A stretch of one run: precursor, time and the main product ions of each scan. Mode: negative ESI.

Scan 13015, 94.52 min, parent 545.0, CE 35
365.2; 323
375.1; 309
416.3; 550
465.2; 362
476.5; 368
481.1; 10000
493.3; 392
500.4; 684
501.1; 355
501.8; 348
527.3; 586

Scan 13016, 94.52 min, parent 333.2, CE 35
123.9; 772
289.2; 10000
315.3; 516

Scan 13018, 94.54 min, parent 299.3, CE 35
136.9; 474
185.1; 992
197.2; 430
199.0; 458
209.3; 1373
211.3; 457
223.3; 314
239.4; 367
253.3; 4600
254.4; 676
255.3; 4097
263.3; 787
270.6; 680
271.9; 455
281.3; 10000
283.1; 579

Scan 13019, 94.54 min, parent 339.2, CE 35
169.9; 820
183.0; 10000
184.0; 1887
196.9; 322
198.2; 724
239.1; 372
271.3; 2363
275.4; 728
293.3; 384
295.4; 2415
303.4; 632
321.3; 8599
323.4; 2109
339.3; 331

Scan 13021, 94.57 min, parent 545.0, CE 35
481.0; 10000
500.2; 398
527.2; 383

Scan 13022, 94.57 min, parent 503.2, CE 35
143.1; 687
161.0; 3118
178.8; 2534
221.0; 2246
263.2; 533
280.9; 2473
297.5; 444
301.0; 641
323.2; 10000
325.0; 782
331.9; 943
341.1; 2627
377.1; 1173
389.2; 547
394.3; 526
413.7; 559
415.5; 523
423.3; 473
442.8; 994
454.5; 569
457.5; 850
458.3; 502
459.4; 1288
466.4; 660
471.3; 713
485.2; 3613
485.9; 595
487.5; 772

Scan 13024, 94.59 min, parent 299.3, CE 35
143.3; 610
171.1; 322
183.1; 491
184.0; 765
185.1; 896
197.3; 658
199.2; 1432
211.3; 741
225.2; 433
227.4; 430
230.9; 467
237.2; 1170
239.1; 463
241.0; 453
251.1; 440
253.4; 5664
254.3; 799
255.2; 3010
263.1; 1155
267.0; 471
279.2; 385
281.2; 10000
282.2; 809
283.1; 1898
284.3; 700

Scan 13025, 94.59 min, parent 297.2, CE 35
183.0; 9492
184.1; 1801
197.0; 1179
198.1; 359
209.3; 417
225.2; 967
233.4; 407
237.1; 585
251.1; 538
253.3; 10000
269.3; 1809
279.2; 6885
281.3; 338
297.3; 1170

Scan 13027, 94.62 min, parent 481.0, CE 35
168.9; 3562
219.0; 1943
231.0; 1195
269.1; 823
281.0; 10000
282.2; 479
331.1; 6279
332.1; 489
434.0; 357
462.8; 1222
463.6; 598
481.0; 471

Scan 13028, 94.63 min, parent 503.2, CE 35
161.0; 3303
179.1; 3191
221.2; 2595
263.1; 1142
271.2; 480
281.1; 2155
287.4; 333
299.2; 474
323.2; 10000
334.4; 355
341.2; 1550
354.4; 467
355.3; 388
382.5; 620
405.6; 425
408.9; 684
423.6; 629
443.4; 866
457.2; 1281
458.6; 969
459.3; 1674
460.3; 380
466.9; 981
469.6; 321
484.3; 315
485.4; 2184

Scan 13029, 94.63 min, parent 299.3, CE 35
143.0; 364
169.1; 448
171.2; 322
185.0; 571
199.1; 438
211.3; 417
227.6; 622
237.3; 726
245.3; 630
253.2; 6514
254.4; 1570
255.3; 1892
257.2; 370
263.3; 436
271.2; 687
281.3; 10000
282.2; 591
283.2; 1108

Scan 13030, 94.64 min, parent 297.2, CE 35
169.9; 643
183.0; 7363
184.0; 1191
197.1; 1215
198.1; 606
211.0; 436
225.4; 872
253.4; 10000
269.3; 2666
279.2; 6118
297.3; 870

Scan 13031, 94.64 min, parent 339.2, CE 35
128.9; 355
183.0; 9214
184.0; 773
197.0; 1704
239.1; 317
271.2; 1603
275.3; 1003
276.3; 462
277.3; 488
293.0; 692
295.4; 2047
311.3; 878
321.3; 10000
322.2; 347
323.2; 2751
339.3; 1304

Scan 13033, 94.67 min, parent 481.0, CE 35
169.0; 5015
219.1; 3611
231.0; 702
281.0; 10000
282.2; 507
300.4; 540
331.1; 7959
424.4; 323
434.5; 626
437.6; 688
444.1; 531
462.5; 358
463.6; 1014

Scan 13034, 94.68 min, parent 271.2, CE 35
87.2; 460
129.0; 598
131.0; 635
136.9; 302
150.7; 531
152.9; 454
155.3; 776
158.3; 431
162.7; 504
169.0; 586
177.0; 354
199.4; 459
209.2; 602
211.3; 762
213.0; 885
225.2; 9746
226.9; 4133
235.1; 845
239.4; 411
241.1; 820
251.3; 1200
253.2; 10000
255.2; 787

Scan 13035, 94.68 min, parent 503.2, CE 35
143.0; 453
155.0; 427
161.0; 2932
179.0; 2114
221.1; 2307
262.9; 634
281.4; 602
323.2; 10000
333.3; 434
341.1; 1108
349.3; 468
359.5; 383
371.7; 808
382.5; 361
389.4; 306
413.4; 457
429.8; 465
443.6; 337
454.7; 308
457.2; 936
458.1; 910
459.1; 591
460.1; 724
469.3; 435
475.5; 539
484.0; 303
485.2; 2241
486.0; 422

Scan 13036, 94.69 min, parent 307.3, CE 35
88.6; 1157
137.3; 780
152.8; 551
158.8; 1248
173.9; 857
183.0; 2288
195.0; 2290
213.1; 1697
221.1; 693
222.9; 1361
225.0; 2461
239.0; 1011
243.2; 1742
247.0; 1779
249.2; 1636
251.3; 779
261.0; 2264
262.1; 575
263.2; 1605
264.1; 1592
270.0; 1541
271.3; 1814
274.8; 2090
279.2; 584
280.6; 1584
289.2; 10000
292.0; 1202
293.1; 974

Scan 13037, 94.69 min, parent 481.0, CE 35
169.0; 7085
194.9; 1345
214.1; 1149
219.0; 1278
219.9; 1255
230.9; 1088
265.3; 690
281.1; 4624
282.1; 3962
283.4; 816
311.5; 1038
331.0; 3235
332.1; 1952
355.2; 794
367.4; 1155
378.7; 1641
390.2; 601
395.2; 823
419.5; 1489
428.3; 665
436.1; 2603
437.4; 1556
438.3; 1664
446.1; 2812
449.2; 2183
450.2; 1021
463.5; 10000
464.4; 3335

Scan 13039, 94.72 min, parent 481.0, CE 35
169.0; 4067
219.0; 2137
231.0; 311
281.1; 10000
299.6; 385
300.4; 307
331.0; 5742
391.3; 342
420.8; 370
434.2; 367
437.4; 326
449.5; 314
462.3; 649
463.3; 1648

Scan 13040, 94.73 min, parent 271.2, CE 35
127.1; 416
145.1; 339
155.1; 779
209.2; 460
211.3; 512
225.2; 6699
226.4; 511
227.2; 3066
228.1; 317
235.3; 616
241.2; 640
243.2; 1282
251.4; 602
253.1; 10000
255.2; 731

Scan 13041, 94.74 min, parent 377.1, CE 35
113.1; 632
119.2; 843
143.1; 359
159.1; 329
161.1; 6978
178.9; 10000
209.5; 379
215.1; 556
221.0; 1068
250.7; 1086
251.3; 1243
262.6; 4487
263.2; 2920
280.8; 2418
293.1; 340
297.3; 520
305.5; 532
323.0; 988
333.1; 933
341.2; 5942
345.4; 726
347.0; 986
349.2; 523
354.6; 775
358.3; 1721
359.2; 2479
362.4; 476

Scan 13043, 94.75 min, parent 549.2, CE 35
187.0; 467
310.2; 922
434.5; 354
460.4; 546
475.2; 451
477.2; 1505
479.4; 343
481.3; 649
484.9; 353
502.2; 704
503.3; 10000
505.4; 3501
507.1; 643
520.7; 439
531.2; 2651
532.2; 484

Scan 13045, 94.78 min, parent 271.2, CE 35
86.9; 808
139.1; 378
142.1; 368
150.8; 359
174.0; 524
174.9; 308
180.9; 820
182.8; 698
192.9; 524
203.0; 414
209.0; 855
211.2; 956
213.1; 660
225.3; 7031
227.1; 5596
235.2; 1315
241.2; 456
243.5; 430
253.1; 10000
255.3; 1589

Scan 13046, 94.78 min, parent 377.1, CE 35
113.0; 456
143.1; 860
161.0; 4707
175.0; 522
179.1; 10000
193.3; 690
219.1; 770
221.1; 1200
234.1; 857
250.5; 1785
263.0; 978
280.4; 534
286.9; 967
289.4; 416
305.0; 903
315.4; 1116
323.1; 1091
329.4; 612
331.0; 616
332.4; 1135
333.2; 1757
336.4; 535
341.1; 9023
344.5; 461
349.4; 445
358.3; 765
359.0; 5356
360.1; 681

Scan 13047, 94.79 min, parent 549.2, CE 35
240.8; 611
315.1; 1324
348.0; 639
378.1; 530
392.0; 923
419.6; 456
421.0; 1176
427.4; 530
453.3; 490
461.4; 856
463.4; 633
476.5; 614
477.6; 1545
481.4; 454
487.7; 1193
488.4; 986
494.8; 510
503.3; 10000
504.4; 823
505.4; 580
506.2; 1725
507.5; 662
512.4; 414
513.2; 2097
521.6; 427
531.2; 2074
533.3; 983
535.4; 2761

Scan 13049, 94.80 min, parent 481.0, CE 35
169.0; 6255
170.1; 2277
212.9; 1434
218.9; 1389
226.1; 2817
229.1; 1093
239.2; 1165
281.0; 10000
282.1; 2236
331.1; 9438
332.1; 1910
335.5; 1089
390.0; 1393
391.3; 3022
394.2; 2463
403.5; 1730
435.4; 8174
436.2; 4812
437.2; 2546
438.5; 1348
439.2; 1993
445.3; 2207
448.2; 1630
449.5; 2996
450.5; 1512
463.2; 5508
464.3; 4727
481.1; 2341

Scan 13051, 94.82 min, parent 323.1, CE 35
100.9; 1847
113.0; 2542
119.0; 567
125.1; 563
142.9; 3386
159.0; 563
160.9; 9136
179.0; 1388
191.1; 551
203.1; 1328
221.1; 1832
233.1; 10000
235.2; 660
250.9; 335
255.2; 376
263.1; 312
266.9; 848
275.0; 464
277.2; 400
279.2; 1394
287.2; 475
293.1; 651
295.3; 660
305.1; 6587
306.1; 314

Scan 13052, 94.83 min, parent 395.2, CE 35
307.3; 1619
323.4; 793
333.4; 10000
351.3; 5269
377.3; 886

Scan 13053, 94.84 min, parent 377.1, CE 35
112.9; 1058
119.1; 809
142.9; 402
161.0; 6211
179.0; 10000
193.3; 804
197.0; 462
215.2; 888
221.1; 2109
250.8; 1265
263.0; 3350
280.9; 1119
309.1; 462
323.4; 482
331.2; 706
333.4; 1949
341.2; 8901
349.3; 931
359.1; 4543
360.1; 547

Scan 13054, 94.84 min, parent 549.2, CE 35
169.0; 309
184.8; 388
203.1; 464
248.1; 344
399.0; 367
417.1; 713
463.2; 425
463.9; 428
475.4; 327
502.2; 847
503.2; 10000
504.3; 306
505.0; 706
513.5; 1843
527.2; 994
530.8; 1782
531.5; 517
533.4; 475
535.2; 328
544.2; 599

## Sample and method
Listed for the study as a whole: food metagenome, blank sample
Mass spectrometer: LTQ-FT (Thermo Fisher Scientific)
Sample: food: Honey; organism: food metagenome
Dataset: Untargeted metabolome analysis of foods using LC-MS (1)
